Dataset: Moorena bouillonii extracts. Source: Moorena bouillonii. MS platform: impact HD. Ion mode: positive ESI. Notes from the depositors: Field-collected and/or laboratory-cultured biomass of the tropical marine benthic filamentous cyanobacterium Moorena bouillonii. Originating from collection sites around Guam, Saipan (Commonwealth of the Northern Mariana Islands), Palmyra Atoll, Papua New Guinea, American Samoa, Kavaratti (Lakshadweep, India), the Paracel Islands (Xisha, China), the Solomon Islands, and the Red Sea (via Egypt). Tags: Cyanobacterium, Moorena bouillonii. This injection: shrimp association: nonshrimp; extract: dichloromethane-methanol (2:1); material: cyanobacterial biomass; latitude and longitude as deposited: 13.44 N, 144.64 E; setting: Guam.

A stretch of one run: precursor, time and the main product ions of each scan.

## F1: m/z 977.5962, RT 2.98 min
#mass, height
194.1343, 26
222.1322, 555
223.1349, 86
324.2169, 48
335.2229, 1000
336.2266, 223
337.2292, 22
437.3063, 45
545.3666, 48

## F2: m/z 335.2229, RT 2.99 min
#mass, height
67.0202, 49
81.0389, 46
95.0546, 239
109.0733, 88
194.1340, 189
207.0806, 147
222.1317, 1000
223.1372, 33
256.2480, 88
296.2445, 57

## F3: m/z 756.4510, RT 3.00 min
#mass, height
98.0309, 59
126.0291, 170
196.1144, 100
211.1263, 446
212.1284, 72
274.1288, 63
324.2182, 1000
325.2202, 182
437.3066, 626
438.3101, 191
578.3843, 62
628.4068, 136
638.4039, 148
698.4244, 140

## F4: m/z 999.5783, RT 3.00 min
#mass, height
222.1330, 29
335.2225, 52
508.2699, 10
508.7699, 6
999.5777, 1000

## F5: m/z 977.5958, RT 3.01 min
#mass, height
194.1357, 28
222.1319, 607
223.1346, 77
324.2186, 42
335.2230, 1000
336.2260, 225
337.2274, 23
437.3080, 44
545.3656, 48
658.4529, 24

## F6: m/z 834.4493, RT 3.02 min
#mass, height
156.0774, 7
182.0977, 5
538.2701, 24
539.2737, 13
540.2666, 7
592.2811, 8
610.2977, 7
719.3833, 56
720.3857, 30
721.3918, 8
804.4341, 9
832.4425, 18
834.4489, 1000

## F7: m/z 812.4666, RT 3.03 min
#mass, height
128.0809, 300
156.0791, 1000
157.0822, 87
182.0966, 118
213.1425, 310
243.1553, 107
290.1451, 72
308.1577, 104
485.2439, 92
570.2975, 178
571.2993, 62
600.3103, 73
727.4125, 111
812.4662, 464

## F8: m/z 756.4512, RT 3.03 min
#mass, height
86.0654, 55
126.0288, 197
142.0613, 57
196.1160, 92
211.1257, 428
324.2166, 1000
325.2196, 226
437.3067, 562
438.3132, 141
553.3517, 56
578.3805, 73
628.4028, 99
638.4059, 130
698.4312, 141

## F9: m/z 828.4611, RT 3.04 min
#mass, height
100.0823, 237
116.0460, 152
128.0809, 444
150.0697, 136
156.0785, 1000
182.0982, 191
213.1422, 256
243.1537, 243
290.1439, 364
308.1582, 170
416.1534, 178
458.1683, 146
719.3861, 429
828.4626, 378

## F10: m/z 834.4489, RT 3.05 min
#mass, height
182.1029, 6
521.2704, 9
525.2299, 7
538.2717, 27
539.2704, 13
592.2820, 12
610.2922, 9
719.3834, 70
720.3877, 34
721.3877, 19
832.4313, 20
834.4491, 1000

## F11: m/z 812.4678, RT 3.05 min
#mass, height
100.0820, 56
128.0819, 338
156.0790, 1000
157.0826, 107
182.0969, 143
213.1415, 218
243.1541, 108
290.1428, 54
308.1581, 108
485.2424, 100
570.2952, 162
685.3604, 60
727.4141, 142
812.4640, 493

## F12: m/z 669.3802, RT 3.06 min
#mass, height
114.0635, 240
142.0620, 1000
143.0665, 59
192.0829, 157
196.1144, 153
211.1254, 211
220.0805, 218
255.1543, 177
305.1766, 82
324.2164, 672
325.2188, 128
402.2321, 151
515.3187, 347
516.3260, 133

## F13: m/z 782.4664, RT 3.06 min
#mass, height
98.0303, 48
126.0286, 110
142.0618, 100
195.1292, 36
196.1145, 69
211.1248, 263
212.1291, 40
274.1298, 80
324.2176, 1000
325.2206, 183
437.3076, 726
438.3102, 213
628.4073, 264
629.4102, 76

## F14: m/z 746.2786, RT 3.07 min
#mass, height
297.0757, 9
371.1740, 10
398.0759, 44
400.0638, 8
521.2786, 9
611.2988, 8
629.2576, 9
660.2007, 23
661.1975, 8
714.2535, 50
715.2502, 22
716.2565, 20
718.2863, 15
746.2786, 1000

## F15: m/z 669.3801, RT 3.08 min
#mass, height
114.0638, 430
142.0622, 1000
192.0821, 163
195.1320, 109
196.1142, 119
211.1269, 240
220.0798, 275
255.1559, 222
274.1319, 71
324.2166, 641
325.2206, 137
402.2319, 202
515.3195, 416
516.3220, 121

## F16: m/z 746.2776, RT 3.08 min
#mass, height
176.0479, 8
371.1764, 12
398.0768, 42
399.0832, 8
567.3037, 9
645.2717, 10
660.2040, 19
661.2023, 8
714.2546, 57
715.2530, 19
716.2568, 10
718.2806, 16
719.2786, 9
746.2773, 1000

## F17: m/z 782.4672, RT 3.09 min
#mass, height
98.0304, 40
126.0287, 103
142.0623, 87
196.1142, 124
211.1260, 389
212.1275, 53
274.1305, 103
324.2174, 1000
325.2220, 166
437.3071, 836
438.3095, 233
439.3103, 45
628.4069, 232
629.4037, 130

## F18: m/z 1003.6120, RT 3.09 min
#mass, height
222.1320, 484
223.1354, 90
324.2179, 28
335.2231, 1000
336.2267, 223
337.2266, 25
437.3068, 39
545.3676, 47
658.4522, 44

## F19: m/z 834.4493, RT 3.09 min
#mass, height
485.3188, 11
521.2737, 10
538.2698, 24
539.2729, 16
719.3835, 60
720.3907, 34
721.3974, 15
832.4403, 50
834.4485, 1000

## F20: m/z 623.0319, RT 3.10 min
#mass, height
289.9293, 62
331.9434, 115
351.9510, 86
393.9630, 210
413.9708, 132
415.9655, 126
455.9827, 182
457.9784, 54
475.9889, 206
477.9860, 348
540.0042, 904
541.0067, 99
558.0156, 281
623.0319, 1000

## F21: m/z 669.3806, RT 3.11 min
#mass, height
114.0634, 357
142.0619, 1000
154.1360, 80
192.0830, 200
196.1141, 135
211.1261, 177
220.0801, 286
255.1536, 203
274.1308, 104
324.2184, 659
325.2201, 127
402.2290, 112
515.3215, 347
516.3247, 111

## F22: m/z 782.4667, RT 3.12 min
#mass, height
86.0657, 47
98.0295, 31
126.0292, 99
142.0626, 153
196.1136, 144
211.1266, 399
212.1276, 36
274.1300, 85
324.2173, 1000
325.2229, 210
437.3072, 752
438.3113, 145
628.4082, 254
629.4109, 89

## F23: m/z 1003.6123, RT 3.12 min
#mass, height
194.1358, 21
222.1319, 481
223.1356, 59
324.2191, 37
335.2230, 1000
336.2266, 202
437.3083, 32
545.3676, 57
658.4572, 35

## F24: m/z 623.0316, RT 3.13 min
#mass, height
289.9311, 59
331.9437, 90
351.9501, 72
393.9632, 197
413.9711, 128
415.9662, 114
455.9830, 156
457.9792, 51
475.9899, 191
477.9850, 324
540.0036, 839
541.0063, 77
558.0148, 273
623.0316, 1000

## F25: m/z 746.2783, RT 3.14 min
#mass, height
297.0754, 7
370.0771, 7
398.0740, 37
399.0784, 10
598.2266, 7
611.2947, 8
645.2925, 9
660.2017, 22
714.2509, 55
715.2539, 18
716.2574, 11
718.2866, 16
719.2900, 9
746.2761, 1000

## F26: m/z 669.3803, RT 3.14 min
#mass, height
114.0640, 482
142.0619, 1000
143.0655, 109
164.0840, 106
192.0822, 149
196.1144, 184
211.1254, 193
220.0792, 330
255.1560, 235
324.2179, 794
325.2233, 135
402.2331, 217
515.3188, 271
516.3226, 131

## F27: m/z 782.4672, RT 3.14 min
#mass, height
126.0301, 115
142.0624, 53
196.1150, 94
211.1263, 302
220.0839, 36
274.1319, 120
324.2176, 1000
325.2186, 155
375.1282, 35
437.3077, 589
438.3054, 135
628.4058, 177
629.4088, 152
630.4139, 37

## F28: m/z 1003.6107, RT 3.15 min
#mass, height
194.1343, 23
222.1320, 476
223.1348, 92
324.2152, 34
335.2229, 1000
336.2258, 219
337.2275, 24
437.3053, 34
545.3670, 65
658.4543, 41

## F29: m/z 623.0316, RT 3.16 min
#mass, height
289.9299, 66
331.9442, 105
351.9511, 78
393.9638, 197
413.9700, 125
415.9660, 124
455.9829, 184
457.9788, 58
475.9895, 199
477.9854, 344
540.0042, 867
541.0067, 96
558.0152, 298
623.0315, 1000

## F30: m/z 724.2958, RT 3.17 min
#mass, height
123.0905, 865
124.0926, 136
131.0245, 95
151.0874, 131
154.0635, 343
299.1529, 477
300.1586, 110
320.1376, 294
399.2098, 130
416.1969, 112
470.2498, 1000
471.2520, 310
692.2650, 180
693.2711, 120

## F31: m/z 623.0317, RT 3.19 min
#mass, height
289.9311, 62
331.9427, 122
351.9513, 79
393.9637, 228
413.9705, 141
415.9655, 127
455.9836, 190
457.9791, 66
475.9897, 210
477.9856, 373
540.0043, 915
541.0066, 110
558.0151, 302
623.0322, 1000

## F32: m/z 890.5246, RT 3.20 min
#mass, height
86.0652, 171
134.0728, 125
248.1513, 142
276.1462, 251
290.1188, 116
326.2335, 156
389.2367, 1000
390.2386, 295
487.3209, 111
488.3309, 72
502.3243, 365
503.3268, 93
762.4802, 251
763.4847, 158

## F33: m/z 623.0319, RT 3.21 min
#mass, height
289.9312, 60
331.9439, 112
351.9505, 74
393.9631, 197
413.9706, 120
415.9666, 123
455.9829, 163
457.9785, 58
475.9886, 221
477.9851, 348
540.0037, 853
541.0051, 107
558.0156, 285
623.0316, 1000

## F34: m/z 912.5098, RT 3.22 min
#mass, height
222.1340, 17
595.3701, 15
637.3700, 18
912.5078, 1000

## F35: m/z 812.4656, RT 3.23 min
#mass, height
100.0830, 102
128.0812, 368
156.0793, 1000
157.0820, 87
182.0969, 154
213.1417, 272
243.1560, 89
308.1575, 116
485.2438, 93
570.3027, 116
685.3561, 75
727.4126, 125
794.4517, 74
812.4670, 614

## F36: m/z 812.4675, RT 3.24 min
#mass, height
128.0811, 308
156.0789, 1000
157.0821, 141
182.0971, 130
213.1420, 282
243.1550, 112
308.1569, 68
485.2449, 83
570.2998, 149
571.2999, 71
600.3061, 73
685.3621, 65
727.4122, 83
812.4656, 576

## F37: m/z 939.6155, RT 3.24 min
#mass, height
194.1357, 25
222.1320, 543
223.1346, 76
324.2191, 46
335.2231, 1000
336.2258, 182
337.2278, 25
437.3044, 42
545.3659, 38
658.4525, 21

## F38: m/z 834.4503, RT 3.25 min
#mass, height
210.1320, 16
323.2223, 24
538.2699, 36
539.2726, 15
611.2999, 9
719.3842, 59
720.3842, 26
721.3865, 13
806.4725, 17
807.4806, 11
830.5145, 9
831.5339, 19
832.4605, 45
834.4509, 1000

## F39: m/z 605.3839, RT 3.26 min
#mass, height
114.0642, 445
142.0619, 1000
143.0643, 127
156.0784, 122
196.1180, 72
210.1289, 202
211.1265, 299
241.1778, 83
255.1563, 174
324.2180, 544
325.2213, 162
338.2338, 121
451.3231, 534
452.3264, 74

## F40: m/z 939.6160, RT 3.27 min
#mass, height
194.1351, 32
222.1319, 657
223.1349, 87
324.2164, 47
335.2231, 1000
336.2258, 226
337.2279, 31
437.3080, 37
545.3664, 38

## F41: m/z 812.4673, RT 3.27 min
#mass, height
100.0823, 81
128.0813, 327
156.0792, 1000
157.0828, 78
182.0972, 134
213.1421, 301
243.1541, 84
308.1565, 62
570.2984, 120
600.3115, 72
685.3630, 83
727.4142, 96
810.4857, 62
812.4664, 578

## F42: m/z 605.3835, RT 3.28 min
#mass, height
114.0641, 454
142.0620, 1000
143.0653, 67
156.0791, 186
196.1151, 73
210.1304, 204
211.1271, 238
241.1758, 96
255.1573, 185
324.2169, 614
325.2211, 115
338.2325, 153
451.3225, 448
452.3274, 125

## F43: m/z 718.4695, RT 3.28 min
#mass, height
86.0658, 32
126.0287, 151
142.0639, 51
195.1292, 40
196.1141, 82
210.1312, 176
211.1272, 314
212.1292, 36
324.2177, 1000
325.2199, 221
437.3070, 591
438.3107, 149
564.4103, 165
565.4144, 71

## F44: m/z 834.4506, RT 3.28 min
#mass, height
210.1308, 27
274.1274, 8
323.2202, 30
538.2702, 21
539.2736, 8
703.3978, 8
719.3834, 79
720.3864, 23
721.3834, 13
806.4749, 8
830.5344, 16
831.5300, 11
832.4665, 34
834.4496, 1000

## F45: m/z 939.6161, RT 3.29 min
#mass, height
194.1346, 33
222.1319, 675
223.1353, 91
324.2175, 50
335.2231, 1000
336.2260, 205
337.2294, 30
437.3075, 38
545.3680, 33

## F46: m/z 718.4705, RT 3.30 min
#mass, height
86.0650, 38
98.0308, 38
126.0288, 178
142.0619, 62
196.1152, 117
210.1319, 195
211.1269, 368
212.1302, 42
324.2178, 1000
325.2209, 215
437.3064, 630
438.3110, 183
564.4114, 230
565.4108, 64

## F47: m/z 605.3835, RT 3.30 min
#mass, height
114.0638, 463
142.0619, 1000
143.0653, 83
156.0798, 178
196.1139, 104
210.1317, 198
211.1271, 226
241.1756, 73
255.1561, 135
324.2175, 571
325.2221, 93
338.2337, 99
451.3222, 418
452.3261, 100

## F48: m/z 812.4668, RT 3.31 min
#mass, height
100.0825, 63
128.0811, 306
156.0788, 1000
157.0821, 88
182.0970, 164
213.1421, 344
243.1546, 107
308.1560, 102
485.2453, 74
570.3000, 141
571.3008, 71
600.3060, 82
727.4135, 101
812.4665, 560

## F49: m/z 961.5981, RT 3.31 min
#mass, height
210.1324, 41
224.1456, 11
323.2217, 72
324.2212, 18
335.2201, 6
337.2395, 10
437.3104, 5
489.2769, 8
533.3757, 6
834.4362, 7
958.5479, 7
961.5991, 1000

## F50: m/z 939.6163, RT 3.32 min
#mass, height
194.1355, 27
222.1318, 667
223.1356, 94
324.2172, 52
335.2231, 1000
336.2262, 211
337.2266, 26
437.3072, 37
545.3692, 33

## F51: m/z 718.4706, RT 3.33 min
#mass, height
86.0671, 36
126.0294, 196
142.0617, 52
195.1305, 58
196.1138, 118
210.1312, 198
211.1267, 373
324.2178, 1000
325.2209, 205
326.2220, 44
437.3076, 546
438.3095, 144
564.4094, 243
565.4138, 104

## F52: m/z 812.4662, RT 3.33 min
#mass, height
100.0824, 81
128.0813, 313
156.0790, 1000
157.0820, 103
182.0964, 127
213.1422, 272
243.1555, 100
308.1560, 100
485.2465, 91
570.2980, 158
600.3143, 71
685.3677, 84
727.4126, 123
812.4672, 542

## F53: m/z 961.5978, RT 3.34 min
#mass, height
182.1348, 10
210.1322, 51
224.1474, 16
274.1263, 8
323.2225, 87
324.2245, 11
337.2390, 14
489.2749, 11
533.3683, 14
646.4510, 7
646.4877, 7
961.5973, 1000

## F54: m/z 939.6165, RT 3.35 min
#mass, height
194.1353, 30
222.1319, 658
223.1355, 87
324.2173, 52
335.2230, 1000
336.2261, 223
337.2290, 27
437.3070, 39
545.3676, 32

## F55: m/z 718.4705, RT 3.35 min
#mass, height
98.0298, 31
126.0290, 139
142.0618, 80
195.1277, 32
196.1152, 58
210.1295, 160
211.1264, 313
212.1295, 72
324.2173, 1000
325.2213, 207
437.3067, 553
438.3092, 165
564.4119, 224
565.4132, 63

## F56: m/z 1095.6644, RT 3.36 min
#mass, height
142.0636, 9
181.0779, 7
213.1093, 16
294.1676, 15
326.1965, 34
327.1971, 9
762.4646, 5
794.4771, 6
909.5353, 8
1063.6362, 5
1081.6578, 15
1082.6478, 13
1093.6481, 12
1095.6647, 1000

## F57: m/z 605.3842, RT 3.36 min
#mass, height
114.0635, 517
142.0618, 1000
142.0983, 159
143.0671, 122
156.0799, 269
196.1159, 121
210.1317, 216
211.1258, 344
255.1560, 239
324.2173, 633
325.2203, 131
338.2329, 133
451.3237, 354
452.3294, 144

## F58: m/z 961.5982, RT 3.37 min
#mass, height
210.1313, 24
224.1449, 10
323.2211, 53
324.2127, 12
362.1830, 10
584.3433, 10
614.3294, 9
961.5981, 1000

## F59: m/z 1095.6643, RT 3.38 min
#mass, height
181.0759, 6
294.1687, 8
326.1964, 39
327.2007, 10
909.5342, 10
910.5391, 8
980.6066, 7
1035.6636, 6
1063.6323, 9
1066.6339, 6
1081.6453, 21
1082.6570, 10
1093.6437, 12
1095.6633, 1000

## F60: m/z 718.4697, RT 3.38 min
#mass, height
86.0648, 34
126.0281, 162
142.0600, 81
196.1182, 74
210.1326, 225
211.1256, 443
324.2176, 1000
325.2214, 248
437.3068, 571
438.3097, 186
439.3126, 41
451.3167, 35
564.4074, 164
565.4164, 95

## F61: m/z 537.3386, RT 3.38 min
#mass, height
114.0640, 193
116.0438, 1000
144.0418, 240
197.1093, 238
207.0840, 879
225.1041, 183
266.1513, 243
318.1575, 517
318.1842, 280
334.1959, 179
416.2517, 209
520.3255, 534
521.3274, 202
535.3233, 325

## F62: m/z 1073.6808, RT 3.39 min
#mass, height
142.0627, 125
144.0419, 85
211.1308, 81
213.1058, 244
294.1700, 421
295.1717, 111
326.1970, 1000
327.2010, 180
334.1917, 83
351.2179, 98
447.2810, 96
845.5281, 79
1041.6558, 115
1073.6797, 274

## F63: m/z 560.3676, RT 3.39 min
#mass, height
100.0830, 351
116.0432, 345
142.0619, 193
153.1042, 1000
170.1329, 707
194.0997, 199
262.1668, 402
285.2061, 205
303.2202, 463
321.1862, 340
422.2784, 232
472.3711, 354
473.3825, 250
508.3509, 372

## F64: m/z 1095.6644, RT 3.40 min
#mass, height
114.0634, 8
126.0275, 13
142.0638, 11
211.1245, 9
213.1053, 12
294.1667, 17
326.1953, 48
327.2032, 17
909.5346, 12
1067.6406, 11
1081.6562, 28
1082.6411, 10
1093.6454, 10
1095.6646, 1000

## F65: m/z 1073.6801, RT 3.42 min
#mass, height
142.0618, 148
144.0422, 92
181.0761, 61
207.0821, 83
210.1306, 61
213.1060, 240
294.1690, 282
326.1976, 1000
327.2020, 177
351.2203, 90
439.2904, 63
1041.6544, 71
1042.6556, 71
1073.6753, 174

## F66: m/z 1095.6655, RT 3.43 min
#mass, height
126.0307, 17
142.0638, 19
181.0766, 11
185.1101, 10
213.1056, 22
294.1723, 16
326.1981, 90
327.1934, 13
909.5311, 11
1063.6492, 11
1067.6581, 24
1081.6534, 44
1082.6732, 12
1095.6647, 1000

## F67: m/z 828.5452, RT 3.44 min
#mass, height
156.0796, 23
194.1349, 66
196.1147, 104
222.1323, 1000
223.1348, 129
335.2234, 699
336.2260, 161
448.3122, 239
449.3172, 92
561.3997, 164
562.4029, 75
674.4848, 100
675.4894, 55

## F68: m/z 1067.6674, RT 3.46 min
#mass, height
142.0610, 8
144.0406, 5
213.1069, 7
294.1670, 6
326.1967, 29
327.2043, 6
542.8167, 5
703.4425, 16
704.4346, 8
1035.6588, 5
1065.6483, 56
1067.6680, 1000

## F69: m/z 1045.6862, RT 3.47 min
#mass, height
142.0628, 67
144.0418, 75
181.0772, 83
213.1059, 273
294.1693, 402
295.1708, 83
326.1975, 1000
327.2008, 176
439.2879, 88
720.4779, 100
817.5355, 130
1013.6642, 91
1014.6620, 62
1045.6902, 199

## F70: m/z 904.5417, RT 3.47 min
#mass, height
100.0829, 232
120.0534, 36
248.1499, 119
276.1465, 104
290.1189, 53
340.2502, 59
343.1920, 32
403.2523, 1000
404.2558, 253
405.2581, 35
501.3390, 104
516.3397, 52
776.4986, 139
777.4983, 76

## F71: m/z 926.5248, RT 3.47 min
#mass, height
609.3932, 6
651.3668, 7
926.5239, 1000

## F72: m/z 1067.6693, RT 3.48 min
#mass, height
326.1976, 8
542.8206, 6
703.4446, 16
952.6071, 6
1065.6552, 30
1067.6685, 1000

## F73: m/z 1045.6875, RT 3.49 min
#mass, height
142.0617, 82
144.0413, 80
181.0767, 74
213.1058, 231
294.1690, 457
295.1718, 68
326.1974, 1000
327.2004, 177
439.2844, 63
720.4803, 109
817.5355, 127
818.5381, 72
1013.6608, 75
1045.6868, 194

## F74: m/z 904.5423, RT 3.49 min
#mass, height
100.0826, 221
134.0716, 41
248.1492, 111
276.1466, 111
290.1194, 67
340.2500, 70
343.1909, 43
403.2521, 1000
404.2559, 261
405.2567, 41
501.3410, 92
516.3396, 53
776.4982, 136
777.5007, 70

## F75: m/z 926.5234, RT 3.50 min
#mass, height
609.4023, 9
926.5236, 1000

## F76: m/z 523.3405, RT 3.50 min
#mass, height
100.0826, 363
114.0634, 407
116.0430, 1000
126.0298, 391
137.0724, 287
142.0623, 609
144.0411, 443
185.1087, 609
193.1023, 474
213.1060, 836
283.1889, 383
306.1949, 248
326.1964, 970
492.3272, 507

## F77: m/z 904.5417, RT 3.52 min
#mass, height
100.0828, 268
134.0713, 49
248.1498, 120
276.1466, 103
290.1195, 63
340.2496, 76
343.1926, 45
403.2522, 1000
404.2554, 281
405.2573, 51
501.3405, 99
516.3400, 59
776.4977, 156
777.5007, 87

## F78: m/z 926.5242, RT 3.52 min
#mass, height
609.4014, 9
651.3674, 7
926.5233, 1000

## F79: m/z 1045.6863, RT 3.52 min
#mass, height
142.0622, 87
144.0407, 73
181.0769, 82
213.1060, 244
294.1691, 408
295.1712, 74
326.1974, 1000
327.2008, 161
439.2856, 69
720.4802, 74
817.5361, 111
818.5385, 60
1013.6604, 94
1045.6866, 256

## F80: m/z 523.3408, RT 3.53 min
#mass, height
100.0837, 184
114.0635, 282
116.0434, 971
126.0286, 227
137.0353, 172
142.0621, 546
144.0418, 303
185.1087, 216
193.1026, 1000
211.1199, 175
213.1059, 556
326.1967, 597
492.3275, 708
493.3337, 208

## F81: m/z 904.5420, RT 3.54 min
#mass, height
100.0829, 288
120.0541, 48
134.0713, 56
248.1496, 136
276.1464, 107
290.1190, 68
340.2491, 78
343.1925, 48
403.2523, 1000
404.2552, 269
501.3405, 95
516.3405, 69
776.4981, 139
777.5006, 72

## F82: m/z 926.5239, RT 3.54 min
#mass, height
609.4002, 9
651.3655, 6
926.5243, 1000

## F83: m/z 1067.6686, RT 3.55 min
#mass, height
326.1968, 6
703.4324, 9
1035.6410, 8
1065.6509, 17
1067.6677, 1000

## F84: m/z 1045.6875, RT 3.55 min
#mass, height
142.0624, 103
144.0413, 117
181.0771, 79
213.1060, 281
294.1691, 412
295.1713, 65
326.1969, 1000
327.1999, 163
439.2862, 69
720.4813, 97
817.5348, 108
1013.6573, 123
1014.6621, 70
1045.6864, 343

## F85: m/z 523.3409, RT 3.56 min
#mass, height
114.0639, 198
116.0432, 888
137.0348, 205
142.0623, 344
144.0410, 224
193.1031, 1000
211.1205, 135
213.1051, 194
225.1058, 155
304.1896, 162
306.1937, 146
326.1961, 260
492.3284, 643
493.3327, 233

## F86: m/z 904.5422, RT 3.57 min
#mass, height
100.0828, 283
120.0541, 44
134.0712, 54
248.1498, 127
276.1465, 122
290.1199, 58
340.2502, 81
343.1923, 45
403.2525, 1000
404.2557, 265
501.3400, 101
516.3404, 57
776.4988, 148
777.5009, 74

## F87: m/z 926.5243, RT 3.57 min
#mass, height
609.3975, 9
651.3723, 6
926.5235, 1000

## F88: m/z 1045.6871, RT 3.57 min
#mass, height
142.0625, 120
144.0418, 124
211.1260, 61
213.1059, 289
294.1695, 396
326.1972, 1000
327.1999, 159
439.2853, 73
720.4839, 76
817.5374, 129
818.5399, 63
1013.6616, 123
1014.6603, 64
1045.6869, 417

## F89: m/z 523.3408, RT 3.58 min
#mass, height
116.0435, 805
137.0349, 156
142.0621, 255
144.0411, 170
193.1032, 1000
194.1058, 141
197.1094, 129
211.1183, 120
213.1060, 163
304.1895, 139
306.1947, 165
326.1959, 165
492.3280, 611
493.3312, 239

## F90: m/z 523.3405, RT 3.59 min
#mass, height
114.0643, 165
116.0431, 827
137.0348, 214
142.0619, 276
144.0411, 182
193.1031, 1000
194.1062, 155
197.1097, 154
213.1058, 128
225.1067, 127
306.1944, 110
326.1949, 147
492.3279, 638
493.3315, 182

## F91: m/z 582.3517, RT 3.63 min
#mass, height
166.0609, 85
206.0608, 163
210.1283, 107
220.0775, 78
278.1595, 180
290.1624, 75
292.1395, 1000
293.1432, 186
306.1556, 213
336.1672, 72
362.1869, 71
544.3593, 75
546.3756, 331
547.3789, 93
